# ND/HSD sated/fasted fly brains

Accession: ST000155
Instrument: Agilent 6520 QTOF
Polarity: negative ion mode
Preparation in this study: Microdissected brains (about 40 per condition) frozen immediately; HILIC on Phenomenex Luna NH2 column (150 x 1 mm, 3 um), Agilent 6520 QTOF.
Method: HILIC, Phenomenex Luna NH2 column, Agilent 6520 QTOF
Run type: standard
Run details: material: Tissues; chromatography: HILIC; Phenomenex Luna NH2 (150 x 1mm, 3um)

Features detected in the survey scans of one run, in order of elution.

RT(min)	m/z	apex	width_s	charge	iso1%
6.09	134.972	8.5e2	30	-	-
6.11	285.045	9.5e2	44	-	-
6.12	212.074	7.0e2	20	-	-
6.14	288.911	9.9e2	17	-	-
6.14	152.933	6.5e2	16	-	-
6.14	212.915	6.3e2	18	-	-
6.16	314.222	1.2e3	20	-	-
6.16	235.180	7.7e2	33	-	-
6.16	188.938	6.6e2	23	-	-
6.19	310.900	8.3e2	42	-	-
6.21	120.038	1.1e3	17	-	-
6.21	177.038	7.3e2	20	-	-
6.21	119.976	6.6e2	19	-	-
6.21	129.092	6.5e2	19	-	-
6.22	301.216	1.6e3	39	-	-
6.24	270.880	1.6e3	49	-	-
6.24	254.904	8.1e2	40	-	-
6.24	205.156	7.0e2	5	-	-
6.29	314.220	1.2e3	15	-	-
6.29	983.993	8.5e2	32	-	-
6.29	228.203	8.4e2	9	-	-
6.29	186.972	7.6e2	34	-	-
6.29	312.906	7.6e2	12	-	-
6.29	94.980	7.5e2	46	-	-
6.31	292.890	1.6e3	30	-	-
6.31	234.922	9.0e2	13	-	-
6.32	208.070	1.4e3	88	-	-
6.32	171.138	1.4e3	62	-	-
6.32	235.181	8.4e2	35	-	-
6.32	114.926	6.4e2	40	-	-
6.34	288.907	9.5e2	8	-	-
6.34	261.058	8.5e2	14	-	-
6.34	352.852	7.1e2	7	-	-
6.36	150.937	6.5e2	31	-	-
6.36	196.902	6.1e2	6	-	-
6.39	727.991	6.8e2	44	-	-
6.41	435.081	8.0e2	18	-	-
6.41	265.148	7.7e2	17	-	-
6.41	337.895	6.6e2	22	-	-
6.42	968.004	1.3e3	22	1	29
6.42	177.040	9.1e2	51	-	-
6.42	213.183	7.9e2	8	-	-
6.42	447.132	7.8e2	35	-	-
6.42	605.996	6.9e2	70	-	-
6.42	122.968	6.5e2	27	-	-
6.44	138.941	8.2e2	15	-	-
6.44	807.990	6.3e2	68	-	-
6.47	213.186	1.1e3	37	-	-
6.49	129.091	6.9e2	23	-	-
6.57	212.911	7.5e2	22	-	-
6.62	110.975	6.8e2	6	-	-
6.64	233.043	1.3e3	63	-	-
6.64	288.908	1.2e3	28	-	-
6.64	138.940	7.6e2	34	-	-
6.67	120.039	8.8e2	11	-	-
6.67	265.151	6.3e2	6	-	-
6.69	335.902	6.9e2	12	-	-
6.71	292.888	1.2e3	6	-	-
6.72	283.264	1.6e3	63	-	-
6.76	114.925	6.1e2	26	-	-
6.77	258.921	1.7e3	47	-	-
6.77	209.067	1.1e3	10	-	-
6.77	261.060	8.4e2	26	-	-
6.77	265.144	8.1e2	6	-	-
6.79	115.076	1.0e3	20	-	-
6.79	254.960	7.2e2	9	-	-
6.79	138.018	6.3e2	10	-	-
6.79	205.159	6.2e2	31	-	-
6.81	186.974	7.9e2	24	-	-
6.82	234.921	8.7e2	27	-	-
6.82	254.905	6.5e2	14	-	-
6.89	285.045	8.0e2	20	-	-
6.91	227.203	7.2e2	11	-	-
6.96	209.069	7.7e2	17	-	-
6.96	134.973	7.5e2	19	-	-
6.96	310.901	6.6e2	8	-	-
7.01	135.031	1.8e3	21	-	-
7.01	152.936	6.5e2	24	-	-
7.04	288.907	8.2e2	9	-	-
7.07	1030.012	1.1e3	116	-	-
7.07	691.975	1.1e3	136	-	-
7.07	193.054	1.0e3	33	-	-
7.07	253.018	6.6e2	17	-	-
7.09	435.082	1.1e3	11	-	-
7.12	270.878	1.3e3	10	-	-
7.12	1031.981	6.6e2	125	-	-
7.14	212.910	6.3e2	8	-	-
7.16	177.041	7.2e2	14	-	-
7.16	285.048	6.5e2	10	-	-
7.16	256.238	6.2e2	12	-	-
7.17	211.133	6.4e2	22	-	-
7.17	285.182	6.1e2	16	-	-
7.19	134.971	6.5e2	10	-	-
7.21	285.100	1.3e3	4	-	-
7.31	256.233	6.4e2	9	-	-
7.34	285.045	8.9e2	12	-	-
7.36	261.056	9.5e2	24	-	-
7.36	135.030	8.8e2	6	-	-
7.36	265.147	6.9e2	41	-	-
7.36	1042.039	6.5e2	26	-	-
7.37	285.049	8.4e2	13	-	-
7.41	192.902	1.3e3	32	-	-
7.41	254.905	1.0e3	23	-	-
7.41	358.877	7.5e2	101	-	-
7.41	173.078	6.2e2	19	-	-
7.42	258.922	1.8e3	9	-	-
7.42	135.032	1.2e3	6	-	-
7.42	135.971	8.1e2	18	-	-
7.42	152.935	7.9e2	14	-	-
7.42	209.065	7.3e2	25	-	-
7.44	245.042	1.2e3	40	-	-
7.46	249.029	1.3e3	8	-	-
7.47	230.916	6.9e2	22	-	-
7.47	205.159	6.3e2	56	-	-
7.51	335.901	6.1e2	27	-	-
7.52	267.159	9.7e2	17	-	-
7.52	253.017	7.0e2	16	-	-
7.56	312.905	7.2e2	15	-	-
7.57	233.923	1.1e3	49	-	-
7.57	112.984	7.0e2	13	-	-
7.59	156.948	1.7e3	37	-	-
7.59	121.030	9.4e2	45	-	-
7.59	94.981	8.3e2	20	-	-
7.59	150.938	7.8e2	10	-	-
7.59	287.913	7.0e2	12	-	-
7.61	192.903	1.2e3	38	-	-
7.61	254.957	8.0e2	17	-	-
7.64	177.038	9.3e2	27	-	-
7.64	807.990	7.2e2	63	-	-
7.66	185.154	1.1e3	29	-	-
7.66	235.181	8.6e2	28	-	-
7.66	122.967	8.5e2	34	-	-
7.66	310.899	7.5e2	51	-	-
7.67	174.954	1.8e3	22	-	-
7.67	120.038	1.1e3	16	-	-
7.67	254.904	1.1e3	64	-	-
7.69	1000.924	1.7e3	185	-	-
7.69	209.065	9.1e2	15	-	-
7.69	199.167	7.9e2	27	-	-
7.69	186.973	7.9e2	47	-	-
7.71	233.045	1.7e3	154	-	-
7.71	258.922	1.6e3	12	-	-
7.71	958.975	1.1e3	22	-	-
7.71	176.928	1.1e3	36	-	-
7.74	285.045	9.4e2	32	-	-
7.74	256.237	7.4e2	21	-	-
7.76	293.176	1.4e3	17	-	-
7.76	138.941	9.3e2	29	-	-
7.76	727.988	6.5e2	35	-	-
7.77	997.014	1.4e3	173	-	-
7.77	388.813	6.4e2	23	-	-
7.81	313.183	1.1e3	16	-	-
7.82	227.201	7.9e2	63	-	-
7.82	1015.983	7.0e2	16	-	-
7.82	212.916	6.6e2	31	-	-
7.84	208.070	1.5e3	102	-	-
7.86	209.112	6.4e2	15	-	-
7.86	213.963	6.3e2	11	-	-
7.86	337.895	6.1e2	11	-	-
7.87	313.179	1.4e3	14	-	-
7.89	968.001	1.4e3	73	-	-
7.89	234.922	9.1e2	56	-	-
7.89	958.967	7.0e2	16	-	-
7.91	135.971	7.4e2	36	-	-
7.91	214.911	6.5e2	11	-	-
7.92	119.976	1.3e3	17	-	-
7.92	209.067	8.1e2	13	-	-
7.92	983.994	7.6e2	32	-	-
7.96	335.901	6.2e2	10	-	-
7.97	237.080	1.3e3	17	-	-
7.97	958.975	7.4e2	38	-	-
8.01	193.051	1.0e3	13	-	-
8.01	235.184	7.0e2	5	-	-
8.01	152.934	6.5e2	27	-	-
8.02	114.926	9.9e2	27	-	-
8.02	1015.985	7.2e2	74	-	-
8.04	177.039	9.7e2	25	-	-
8.04	212.916	7.1e2	10	-	-
8.07	249.031	1.3e3	10	-	-
8.07	115.076	1.1e3	8	-	-
8.11	204.912	6.7e2	65	-	-
8.11	271.166	6.2e2	20	-	-
8.12	192.902	1.3e3	34	-	-
8.14	155.946	1.6e3	131	-	-
8.14	265.147	9.3e2	15	-	-
8.16	270.881	1.3e3	68	-	-
8.16	233.924	1.1e3	38	-	-
8.16	1030.013	8.2e2	24	-	-
8.19	174.954	1.8e3	44	-	-
8.19	233.922	1.1e3	16	-	-
8.19	209.069	7.6e2	29	-	-
8.21	315.253	1.2e3	16	-	-
8.21	176.927	1.0e3	37	-	-
8.22	176.929	1.0e3	29	-	-
8.22	199.006	8.7e2	12	-	-
8.22	120.036	7.6e2	7	-	-
8.26	180.032	1.0e3	12	-	-
8.26	212.917	8.7e2	11	-	-
8.26	285.042	7.6e2	8	-	-
8.26	335.901	7.2e2	15	-	-
8.27	156.949	1.2e3	33	-	-
8.27	249.027	1.1e3	11	-	-
8.29	261.056	7.9e2	45	-	-
8.31	193.053	1.4e3	118	-	-
8.31	235.179	8.9e2	6	-	-
8.32	1042.036	6.5e2	15	-	-
8.34	124.991	1.0e3	8	-	-
8.34	254.960	8.0e2	13	-	-
8.36	288.909	1.3e3	87	-	-
8.36	249.030	1.1e3	7	-	-
8.36	134.972	1.1e3	68	-	-
8.36	257.154	1.0e3	7	-	-
8.37	212.073	8.0e2	38	-	-
8.41	173.117	8.8e2	11	-	-
8.42	245.041	9.4e2	17	-	-
8.46	234.920	1.0e3	19	-	-
8.46	265.146	8.2e2	25	-	-
8.47	227.202	6.4e2	12	-	-
8.51	249.032	1.0e3	7	-	-
8.51	309.207	8.1e2	7	-	-
8.51	287.910	6.8e2	36	-	-
8.51	380.976	6.1e2	13	-	-
8.54	1031.979	7.0e2	52	-	-
8.57	214.913	7.8e2	12	-	-
8.59	268.156	7.6e2	9	-	-
8.61	352.853	7.9e2	9	-	-
8.61	122.966	7.0e2	17	-	-
8.61	239.096	6.2e2	7	-	-
8.62	227.128	1.6e3	8	-	-
8.62	249.149	1.0e3	7	-	-
8.62	253.021	7.2e2	34	-	-
8.64	186.974	8.0e2	18	-	-
8.64	199.170	7.9e2	19	-	-
8.67	285.047	8.9e2	28	-	-
8.67	261.060	6.0e2	25	-	-
8.69	156.950	1.3e3	11	-	-
8.71	169.087	1.3e3	7	-	-
8.71	234.924	1.0e3	29	-	-
8.71	122.969	7.6e2	22	-	-
8.71	352.859	6.4e2	17	-	-
8.72	307.191	1.1e3	11	-	-
8.72	310.897	8.5e2	41	-	-
8.74	292.890	1.5e3	72	-	-
8.77	135.970	7.2e2	43	-	-
8.79	205.158	6.1e2	46	-	-
8.81	958.972	7.6e2	32	-	-
8.82	134.975	8.6e2	13	-	-
8.87	227.129	1.4e3	8	-	-
8.91	212.911	6.4e2	12	-	-
8.92	208.070	1.2e3	69	-	-
8.92	186.972	6.8e2	15	-	-
8.94	177.040	1.1e3	71	-	-
9.01	61.989	1.2e3	18	-	-
9.01	176.930	1.0e3	25	-	-
9.01	199.170	6.6e2	11	-	-
9.02	983.997	9.8e2	62	-	-
9.02	807.991	6.1e2	15	-	-
9.04	129.092	8.0e2	22	-	-
9.07	313.930	1.2e3	20	-	-
9.11	270.207	7.6e2	10	-	-
9.14	132.936	1.5e3	119	-	-
9.14	188.939	6.8e2	9	-	-
9.16	270.878	1.2e3	17	-	-
9.16	983.994	8.8e2	27	-	-
9.17	134.973	1.1e3	23	-	-
9.19	254.906	1.0e3	52	-	-
9.19	234.918	7.5e2	9	-	-
9.19	204.910	6.2e2	10	-	-
9.19	188.935	6.2e2	15	-	-
9.21	283.264	1.6e3	128	-	-
9.21	120.038	1.0e3	22	-	-
9.21	199.169	6.8e2	40	-	-
9.22	254.957	8.7e2	38	-	-
9.22	209.070	8.1e2	6	-	-
9.22	121.030	7.3e2	24	-	-
9.22	150.935	7.1e2	8	-	-
9.24	227.201	8.0e2	59	-	-
9.24	235.182	7.4e2	31	-	-
9.26	174.955	1.4e3	43	-	-
9.26	176.928	1.1e3	23	-	-
9.26	204.914	7.5e2	9	-	-
9.31	288.910	1.3e3	14	-	-
9.31	214.914	7.6e2	11	-	-
9.34	171.137	1.3e3	25	-	-
9.34	192.903	1.1e3	50	-	-
9.34	234.922	8.1e2	13	-	-
9.41	880.021	1.5e3	85	-	-
9.41	152.936	8.0e2	45	-	-
9.42	285.097	1.4e3	5	-	-
9.44	258.920	1.1e3	14	-	-
9.47	325.014	6.4e2	10	-	-
9.49	114.926	7.8e2	101	-	-
9.51	234.921	1.2e3	24	-	-
9.51	967.993	6.7e2	12	-	-
9.56	352.855	6.8e2	10	-	-
9.57	285.100	1.4e3	83	-	-
9.57	254.906	8.6e2	21	-	-
9.57	188.939	6.8e2	17	-	-
9.57	358.879	6.3e2	33	-	-
9.59	310.899	1.2e3	38	-	-
9.61	247.046	1.7e3	26	-	-
9.61	176.928	1.1e3	30	-	-
9.61	214.915	7.6e2	27	-	-
9.61	256.236	6.8e2	24	-	-
9.61	245.046	6.4e2	11	-	-
9.61	390.812	6.3e2	14	-	-
9.62	155.945	1.2e3	15	-	-
9.62	135.970	6.3e2	45	-	-
9.69	138.941	1.2e3	97	-	-
9.71	288.908	1.7e3	31	-	-
9.71	204.912	9.2e2	38	-	-
9.72	132.936	1.3e3	46	-	-
9.72	98.952	1.2e3	62	-	-
9.72	193.054	1.2e3	57	-	-
9.74	292.891	1.7e3	99	-	-
9.74	254.960	1.4e3	17	-	-
9.74	134.972	1.2e3	16	-	-
9.76	364.889	1.1e3	41	-	-
9.76	381.090	8.0e2	13	-	-
9.79	233.923	1.3e3	63	-	-
9.81	352.854	6.1e2	11	-	-
9.86	336.898	8.1e2	20	-	-
9.87	254.956	9.4e2	14	-	-
9.87	325.017	8.9e2	20	-	-
9.87	241.216	6.0e2	11	-	-
9.89	264.156	6.2e2	15	-	-
9.91	234.923	9.5e2	23	-	-
9.94	243.177	1.7e3	15	-	-
9.94	155.947	1.1e3	16	-	-
9.94	177.040	7.8e2	12	-	-
9.94	294.897	6.3e2	17	-	-
9.97	366.883	6.4e2	15	-	-
9.97	121.026	6.3e2	25	-	-
9.99	247.043	1.6e3	11	-	-
9.99	156.949	1.6e3	104	-	-
9.99	217.073	1.1e3	14	-	-
9.99	199.169	8.2e2	45	-	-
9.99	352.858	6.7e2	17	-	-
9.99	198.960	6.2e2	20	-	-
10.01	174.954	1.7e3	14	-	-
10.01	983.998	8.2e2	42	-	-
10.07	188.939	1.1e3	24	-	-
10.07	247.046	1.1e3	6	-	-
10.07	258.922	6.3e2	4	-	-
10.09	310.900	1.1e3	17	-	-
10.09	807.985	6.1e2	19	-	-
10.09	231.089	6.1e2	30	-	-
10.11	143.107	1.1e3	50	-	-
10.11	177.040	7.7e2	7	-	-
10.11	249.034	7.3e2	10	-	-
10.11	231.085	6.9e2	18	-	-
10.14	235.180	7.9e2	14	-	-
10.14	968.002	6.9e2	8	-	-
10.14	262.951	6.1e2	7	-	-
10.17	217.069	7.1e2	7	-	-
10.19	270.882	6.3e2	11	-	-
10.22	294.899	8.6e2	9	-	-
10.24	212.955	7.9e2	11	-	-
10.26	283.264	1.4e3	45	-	-
10.26	217.073	9.1e2	6	-	-
10.29	255.024	6.1e2	12	-	-
10.31	174.955	1.5e3	105	-	-
10.36	234.924	8.2e2	20	-	-
10.37	188.937	1.1e3	6	-	-
10.37	228.161	1.1e3	16	-	-
10.37	156.988	9.6e2	29	-	-
10.37	181.001	6.7e2	15	-	-
10.37	212.959	6.4e2	8	-	-
10.37	241.073	6.3e2	22	-	-
10.37	278.931	6.2e2	17	-	-
10.39	196.982	9.6e2	14	-	-
10.41	258.924	9.4e2	9	-	-
10.41	254.958	8.3e2	19	-	-
10.41	227.201	6.6e2	35	-	-
10.44	228.158	9.7e2	12	-	-
10.44	262.953	7.7e2	33	-	-
10.44	294.900	6.0e2	8	-	-
10.46	310.901	1.1e3	72	-	-
10.46	122.969	1.0e3	51	-	-
10.46	208.071	9.3e2	11	-	-
10.46	138.945	6.8e2	6	-	-
10.46	231.085	6.8e2	13	-	-
10.49	174.953	1.4e3	13	-	-
10.49	155.947	1.1e3	41	-	-
10.49	212.956	8.8e2	23	-	-
10.49	193.053	8.8e2	45	-	-
10.51	176.929	7.0e2	26	-	-
10.52	258.920	8.8e2	35	-	-
10.52	120.037	7.5e2	27	-	-
10.52	120.995	6.9e2	54	-	-
10.52	230.921	6.1e2	13	-	-
10.57	121.029	1.5e3	19	-	-
10.57	247.043	1.0e3	13	-	-
10.57	278.927	7.5e2	23	-	-
10.57	246.979	7.3e2	22	-	-
10.57	235.183	6.8e2	31	-	-
10.59	294.898	6.1e2	19	-	-
10.61	208.068	9.5e2	15	-	-
10.61	216.922	6.1e2	14	-	-
10.62	292.892	1.8e3	61	-	-
